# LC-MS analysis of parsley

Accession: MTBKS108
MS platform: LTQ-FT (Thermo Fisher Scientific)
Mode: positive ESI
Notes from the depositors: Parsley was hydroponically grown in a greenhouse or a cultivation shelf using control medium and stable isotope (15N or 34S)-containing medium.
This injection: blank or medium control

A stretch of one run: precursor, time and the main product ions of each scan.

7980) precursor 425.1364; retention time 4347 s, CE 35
+++ (>30%): [407.370]
++ (5-30%): [147.017, 213.819, 275.120, 283.210, 295.332, 313.209, 332.082, 353.250, 364.352, 388.218, 402.164, 406.380, 408.161]

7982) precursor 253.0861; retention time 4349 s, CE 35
+++ (>30%): [150.920]
++ (5-30%): [128.999, 197.081, 225.208, 238.149]
+ (<5%): [152.032, 167.035, 169.006, 179.132, 185.172, 235.199, 239.138]

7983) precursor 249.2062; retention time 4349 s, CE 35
+++ (>30%): [114.910, 173.002]
++ (5-30%): [100.870, 116.940, 231.002]
+ (<5%): [175.054]

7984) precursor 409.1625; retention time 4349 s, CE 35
+++ (>30%): [289.174, 390.386]
++ (5-30%): [291.228, 325.122, 350.169, 374.370, 379.339, 391.383, 392.309]
+ (<5%): [170.001, 246.199, 367.995, 371.059, 399.271]

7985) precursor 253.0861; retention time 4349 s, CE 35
+++ (>30%): [150.979]
++ (5-30%): [129.038, 152.011, 197.132, 225.195, 238.104]
+ (<5%): [167.065, 239.151]

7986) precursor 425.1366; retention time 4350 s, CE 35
+++ (>30%): [291.305, 351.408, 406.387, 407.412]
++ (5-30%): [187.143, 232.886, 315.361, 335.211, 362.257, 365.127, 378.303, 383.245, 384.175, 387.852]

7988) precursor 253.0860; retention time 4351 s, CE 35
+++ (>30%): [151.005]
++ (5-30%): [128.932, 225.112, 238.151]
+ (<5%): [151.953, 165.064, 167.038, 179.053, 185.073, 197.176]

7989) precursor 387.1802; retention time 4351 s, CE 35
+++ (>30%): [126.988, 263.030, 281.035]
++ (5-30%): [118.962, 137.004, 145.037, 203.046, 233.007, 245.090, 265.113, 369.362]
+ (<5%): [135.043, 173.082, 214.779]

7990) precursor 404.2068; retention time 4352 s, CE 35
+++ (>30%): [387.037]
+ (<5%): [341.309, 385.270]

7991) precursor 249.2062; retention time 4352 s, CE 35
+++ (>30%): [114.900, 173.032]
++ (5-30%): [100.930, 117.015, 175.024, 231.053]

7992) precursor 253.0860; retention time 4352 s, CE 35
+++ (>30%): [151.078]
++ (5-30%): [129.011, 225.175, 238.223]
+ (<5%): [185.186, 197.252]

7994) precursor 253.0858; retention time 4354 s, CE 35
+++ (>30%): [150.971]
++ (5-30%): [128.941, 151.981, 225.096, 238.111]
+ (<5%): [197.200]

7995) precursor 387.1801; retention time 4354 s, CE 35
+++ (>30%): [126.973, 263.057, 265.186, 281.100]
++ (5-30%): [118.978, 136.978, 144.927, 202.916, 223.096, 233.008, 245.213, 368.404, 369.296]
+ (<5%): [296.254]

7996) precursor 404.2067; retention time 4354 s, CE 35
+++ (>30%): [387.247]
++ (5-30%): [355.268]
+ (<5%): [385.393]

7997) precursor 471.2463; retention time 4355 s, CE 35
+++ (>30%): [218.028, 430.097]
++ (5-30%): [176.886, 384.046, 425.292, 442.841, 447.464, 448.220, 452.510]
+ (<5%): [234.024, 248.134, 261.983, 431.070, 453.480]

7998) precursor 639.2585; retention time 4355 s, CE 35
+++ (>30%): [253.100, 621.410]
++ (5-30%): [464.539, 469.417, 531.464, 554.823, 590.154, 620.378, 622.595]
+ (<5%): [367.196, 567.992, 574.155, 583.477, 614.819]

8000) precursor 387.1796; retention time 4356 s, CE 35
+++ (>30%): [118.947, 126.980, 263.040, 281.145, 369.309]
++ (5-30%): [136.966, 144.880, 233.047, 245.163, 265.068, 296.356, 314.316, 337.185, 368.294]

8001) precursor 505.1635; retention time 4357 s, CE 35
+++ (>30%): [459.534, 487.458]
++ (5-30%): [255.233, 311.682, 312.289, 354.187, 370.132, 407.200, 413.159, 438.244, 442.369, 447.407, 470.210, 481.779]

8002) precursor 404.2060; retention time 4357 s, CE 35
+++ (>30%): [387.131]
++ (5-30%): [337.325, 341.358, 355.161, 385.413, 386.395]
+ (<5%): [291.347, 358.425, 362.688, 369.181, 372.413, 374.412, 383.280]

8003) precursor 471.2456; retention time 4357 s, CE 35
+++ (>30%): [217.963, 430.112]
++ (5-30%): [176.884, 384.068, 425.237, 446.692, 447.817, 453.382]
+ (<5%): [301.221, 374.350, 394.764, 435.410, 448.790, 462.714]

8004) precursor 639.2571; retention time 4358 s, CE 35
+++ (>30%): [253.163, 621.367]
++ (5-30%): [325.382, 329.268, 370.716, 455.300, 475.250, 535.362, 578.796, 593.245, 598.516, 603.389, 622.202]
+ (<5%): [356.395]

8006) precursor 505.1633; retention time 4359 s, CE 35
+++ (>30%): [334.378, 430.216, 438.820, 485.827, 486.446, 487.281, 496.918]
++ (5-30%): [205.094, 370.745, 393.348, 445.754, 469.301, 470.110, 482.332]

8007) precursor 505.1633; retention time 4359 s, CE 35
+++ (>30%): [254.256, 255.291, 313.085, 314.093, 335.855, 359.878, 475.990, 487.444, 488.319, 488.941]
++ (5-30%): [407.260, 414.454, 452.279, 462.452]

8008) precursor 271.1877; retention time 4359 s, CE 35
+++ (>30%): [253.206]
++ (5-30%): [94.957, 96.937, 155.185, 157.053, 171.191, 197.044, 201.069, 215.135, 221.019, 230.092, 234.234, 243.109]
+ (<5%): [250.018]

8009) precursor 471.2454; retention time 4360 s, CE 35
+++ (>30%): [217.985, 430.163]
++ (5-30%): [176.889, 233.978, 447.366, 448.074, 453.189]
+ (<5%): [276.121, 317.759, 415.304, 423.780, 425.276, 452.251, 462.892]

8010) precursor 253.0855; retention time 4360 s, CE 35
+++ (>30%): [150.995, 151.937, 152.950]
++ (5-30%): [128.909, 130.077, 186.214, 198.151, 226.147, 227.147, 239.056, 240.126]
+ (<5%): [168.025, 180.105, 199.126]

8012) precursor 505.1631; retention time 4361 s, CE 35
+++ (>30%): [253.136, 309.299, 310.227, 415.159, 445.988, 487.270]
++ (5-30%): [176.063, 369.296, 387.155, 459.143, 462.148, 483.133, 490.318, 496.330]

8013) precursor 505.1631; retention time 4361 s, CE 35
+++ (>30%): [255.018, 267.123, 313.217, 356.310, 369.192, 370.793, 373.244, 434.275, 446.745, 447.396, 462.454, 484.030]
++ (5-30%): [197.116, 430.656]

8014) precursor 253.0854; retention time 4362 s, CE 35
+++ (>30%): [150.950, 151.945, 153.020]
++ (5-30%): [129.065, 129.987, 226.143, 227.170, 239.123, 240.142]
+ (<5%): [167.142, 168.043, 180.088, 186.021, 198.174]

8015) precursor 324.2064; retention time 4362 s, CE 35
+++ (>30%): [268.126]
++ (5-30%): [222.154]
+ (<5%): [212.112]

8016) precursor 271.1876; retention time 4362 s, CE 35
+++ (>30%): [221.153, 229.292, 253.086]
++ (5-30%): [95.053, 143.062, 155.017, 165.213, 204.960, 207.011, 210.855, 213.020, 228.222, 239.080, 249.858]

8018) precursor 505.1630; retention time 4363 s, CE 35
+++ (>30%): [443.316, 468.140, 487.868, 489.352]
++ (5-30%): [191.178, 196.935, 255.297, 313.048, 390.029, 433.494, 447.726, 470.116, 476.708, 477.575]

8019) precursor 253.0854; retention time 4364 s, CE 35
+++ (>30%): [150.980, 151.957, 152.962]
++ (5-30%): [128.978, 129.991, 198.156, 226.108, 227.165, 239.032, 240.155]
+ (<5%): [131.019, 168.139, 169.023, 180.095]

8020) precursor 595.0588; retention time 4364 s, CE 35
+++ (>30%): [343.036]
+ (<5%): [307.136]

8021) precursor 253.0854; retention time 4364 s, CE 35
+++ (>30%): [150.957]
++ (5-30%): [128.943, 225.165, 238.068]
+ (<5%): [152.070, 167.087, 169.014, 179.016, 185.062, 196.998, 239.067]

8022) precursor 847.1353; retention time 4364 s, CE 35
+++ (>30%): [594.162, 595.169]
++ (5-30%): [300.178, 596.070, 721.167, 823.535]
+ (<5%): [342.916, 672.362, 685.455, 720.247, 766.176, 815.159]

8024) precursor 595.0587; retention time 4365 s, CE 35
+++ (>30%): [343.034]
++ (5-30%): [360.760]
+ (<5%): [307.149]

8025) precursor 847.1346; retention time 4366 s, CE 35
+++ (>30%): [594.136, 595.102]
++ (5-30%): [596.167, 828.338]
+ (<5%): [340.361, 534.213, 579.806, 615.647, 684.514, 766.448, 789.463]

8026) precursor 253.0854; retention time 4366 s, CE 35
+++ (>30%): [150.931]
++ (5-30%): [128.924, 185.097, 197.069, 225.169, 238.046]
+ (<5%): [102.974, 152.008, 167.038, 178.997, 239.109]

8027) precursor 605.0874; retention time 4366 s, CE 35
+++ (>30%): [353.077]
++ (5-30%): [309.104]
+ (<5%): [307.083]

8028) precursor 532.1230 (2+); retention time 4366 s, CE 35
+++ (>30%): [406.109]
+ (<5%): [406.723]

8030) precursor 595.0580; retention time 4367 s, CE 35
+++ (>30%): [343.022]
++ (5-30%): [360.653]
+ (<5%): [307.093, 360.044]

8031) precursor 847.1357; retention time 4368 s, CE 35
+++ (>30%): [594.094, 595.177]
++ (5-30%): [596.214, 798.953]
+ (<5%): [343.108, 406.281, 554.108, 587.586, 815.069]

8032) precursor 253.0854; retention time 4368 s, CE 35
+++ (>30%): [150.932]
++ (5-30%): [129.001, 197.095, 225.133, 238.097]
+ (<5%): [102.930, 167.130, 179.128, 185.066, 239.133]

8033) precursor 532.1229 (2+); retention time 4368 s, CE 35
+++ (>30%): [406.117]
+ (<5%): [406.816]

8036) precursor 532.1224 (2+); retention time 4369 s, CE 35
+++ (>30%): [406.109]
+ (<5%): [406.777]

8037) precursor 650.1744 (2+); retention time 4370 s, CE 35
+++ (>30%): [398.057, 524.094]
++ (5-30%): [352.075, 604.091]

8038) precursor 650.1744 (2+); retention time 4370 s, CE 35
+++ (>30%): [524.163]
++ (5-30%): [398.056]
+ (<5%): [604.129]

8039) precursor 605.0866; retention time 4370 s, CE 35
+++ (>30%): [353.049]
++ (5-30%): [309.111, 352.299]
+ (<5%): [307.096, 559.336, 561.220]

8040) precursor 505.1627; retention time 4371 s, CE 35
+++ (>30%): [414.837, 461.317, 485.685]
++ (5-30%): [184.144, 264.180, 307.117, 312.385, 370.447, 409.383, 433.071, 448.312, 463.223, 470.952, 488.674]

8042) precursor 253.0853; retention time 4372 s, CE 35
+++ (>30%): [150.925, 253.084]
++ (5-30%): [128.968, 197.070, 225.184, 238.145]
+ (<5%): [102.940, 179.098]

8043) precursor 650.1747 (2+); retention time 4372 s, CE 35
+++ (>30%): [398.033, 524.144]
++ (5-30%): [604.075]
+ (<5%): [352.126]

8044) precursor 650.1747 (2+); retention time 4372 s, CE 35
+++ (>30%): [524.116]
++ (5-30%): [398.041, 524.797]
+ (<5%): [604.102]

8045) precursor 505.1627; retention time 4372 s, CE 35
+++ (>30%): [254.158, 447.235, 448.884, 461.127, 488.459, 489.297]
++ (5-30%): [240.928, 255.266, 268.196, 314.220, 327.157, 425.019, 434.432, 463.653]

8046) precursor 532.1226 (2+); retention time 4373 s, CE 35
+++ (>30%): [406.319]
+ (<5%): [407.295]

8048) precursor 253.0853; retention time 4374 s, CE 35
+++ (>30%): [150.924]
++ (5-30%): [128.983, 197.015, 225.123, 238.085]
+ (<5%): [102.894, 179.143, 185.111]

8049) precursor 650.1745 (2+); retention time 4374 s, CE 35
+++ (>30%): [398.088, 524.194]
++ (5-30%): [603.948]
+ (<5%): [352.046]

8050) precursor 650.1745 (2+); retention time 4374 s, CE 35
+++ (>30%): [524.127]
++ (5-30%): [398.131]
+ (<5%): [604.022]

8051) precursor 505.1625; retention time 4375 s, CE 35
+++ (>30%): [254.286, 255.178, 489.059]
++ (5-30%): [282.692, 314.380, 323.284, 364.826, 422.298, 443.421, 446.908, 461.028, 466.355, 489.693, 498.522]

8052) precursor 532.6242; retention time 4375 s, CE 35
+++ (>30%): [406.153, 406.809]
